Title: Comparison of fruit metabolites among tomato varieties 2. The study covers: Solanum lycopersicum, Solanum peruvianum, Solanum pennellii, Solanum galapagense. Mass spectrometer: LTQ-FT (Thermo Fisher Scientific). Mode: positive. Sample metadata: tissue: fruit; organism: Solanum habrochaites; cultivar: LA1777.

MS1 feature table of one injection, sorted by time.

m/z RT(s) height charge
812.421 2175 1.0e4 -
207.159 2175 9.4e3 -
381.036 2177 2.8e4 -
704.414 2177 2.2e4 -
541.616 2177 1.3e4 -
811.903 2177 8.3e3 -
810.951 2177 6.9e3 -
331.002 2179 3.6e4 -
468.309 2179 3.0e4 -
782.585 2179 2.0e4 -
540.939 2180 1.7e4 -
143.118 2180 1.0e4 -
1253.532 2182 1.0e4 -
379.040 2183 6.7e4 1
266.233 2185 5.1e4 -
239.201 2185 3.2e4 -
781.541 2185 9.9e3 -
610.296 2187 1.9e4 -
545.945 2187 1.1e4 -
142.098 2188 3.1e4 -
327.009 2190 3.6e4 -
811.403 2191 1.7e4 -
271.188 2191 1.0e4 -
343.266 2193 8.1e3 -
673.482 2193 7.7e3 -
381.036 2196 2.5e4 -
309.998 2196 2.0e4 -
695.465 2196 1.1e4 -
685.482 2196 8.7e3 -
518.325 2198 5.6e4 -
518.317 2198 1.5e4 -
1495.778 2198 1.0e4 -
730.540 2198 9.4e3 -
249.206 2201 3.8e4 -
253.086 2201 2.3e4 -
143.118 2201 1.1e4 -
759.576 2201 6.6e3 -
810.435 2202 1.6e4 -
810.383 2205 1.5e4 1
378.021 2205 7.4e3 -
782.551 2209 4.0e4 -
469.348 2209 1.1e4 -
540.621 2209 8.3e3 -
275.201 2210 1.4e4 -
1118.688 2210 9.7e3 -
236.184 2212 8.3e4 -
376.042 2212 4.8e4 -
253.086 2212 2.5e4 -
345.282 2212 8.1e3 -
810.451 2212 7.8e3 -
379.039 2213 8.3e4 -
649.359 2213 2.3e4 -
309.998 2213 2.2e4 -
783.556 2215 2.2e4 -
308.001 2215 2.2e4 -
224.186 2215 1.1e4 -
545.944 2216 1.6e4 -
541.274 2216 9.3e3 -
143.118 2218 9.3e3 -
380.041 2220 6.6e3 -
266.233 2221 4.3e4 -
253.086 2223 2.2e4 -
478.300 2226 1.8e4 -
250.217 2226 7.3e3 -
478.287 2227 4.5e4 1
811.403 2227 1.8e4 -
681.387 2227 1.7e4 -
377.042 2229 8.4e4 -
353.269 2229 3.0e4 -
308.001 2229 2.1e4 -
810.883 2229 1.4e4 -
1125.690 2229 1.4e4 -
469.348 2229 9.3e3 -
545.945 2229 8.9e3 -
540.622 2229 8.7e3 -
790.459 2229 8.6e3 -
784.559 2229 7.8e3 -
343.267 2229 7.7e3 -
897.488 2230 4.4e4 1
381.036 2230 2.9e4 -
879.476 2230 2.2e4 -
309.998 2230 2.1e4 -
839.518 2230 1.5e4 -
821.508 2230 1.0e4 -
716.423 2230 8.5e3 -
611.276 2230 7.3e3 -
249.204 2230 7.3e3 -
932.523 2232 1.4e4 -
1102.574 2232 1.2e4 2
1102.663 2232 9.2e3 -
610.213 2232 8.2e3 -
207.159 2232 7.4e3 -
759.575 2234 8.1e3 -
782.551 2235 4.6e4 -
1102.822 2235 1.4e4 -
239.212 2237 1.4e4 -
755.424 2237 1.2e4 -
812.422 2237 1.1e4 -
376.050 2237 7.0e3 -
324.325 2238 4.7e4 -
